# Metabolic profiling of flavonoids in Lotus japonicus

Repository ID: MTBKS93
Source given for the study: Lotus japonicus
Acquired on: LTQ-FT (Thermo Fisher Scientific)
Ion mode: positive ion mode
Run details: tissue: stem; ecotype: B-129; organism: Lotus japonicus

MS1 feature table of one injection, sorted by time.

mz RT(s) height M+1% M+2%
270.596 2337 7.5e3 - -
875.259 2341 3.6e4 45 -
294.264 2341 2.4e4 - -
501.197 2341 2.3e4 - -
259.603 2341 1.3e4 - -
203.095 2341 6.8e3 - -
291.097 2343 1.9e4 - -
330.164 2343 9.3e3 - -
268.118 2343 9.1e3 - -
272.191 2343 8.3e3 - -
635.198 2343 7.9e3 - -
247.372 2343 5.5e3 - -
224.735 2343 5.2e3 - -
1214.376 2346 3.5e4 77 -
652.282 2346 2.1e4 - -
670.277 2346 1.9e4 20 -
990.441 2346 1.2e4 - -
1123.551 2346 5.3e3 - -
291.098 2348 2.7e4 - -
721.234 2348 2.6e4 - -
670.234 2348 1.1e4 - -
335.147 2348 1.1e4 - -
250.209 2348 1.1e4 - -
697.309 2351 1.7e4 - -
818.412 2351 8.7e3 91 -
551.343 2351 8.6e3 - -
675.190 2351 5.4e3 - -
270.142 2351 4.4e3 - -
551.103 2354 3.3e4 - -
329.830 2354 2.4e4 - -
1123.607 2354 2.2e4 87 -
329.833 2354 2.2e4 51 -
329.836 2354 2.2e4 52 -
534.739 2354 2.1e4 - -
1008.972 2354 2.0e4 - -
505.740 2354 1.8e4 52 -
629.368 2354 1.7e4 - -
1027.453 2354 1.7e4 - -
720.268 2354 1.4e4 - -
505.732 2354 1.2e4 - -
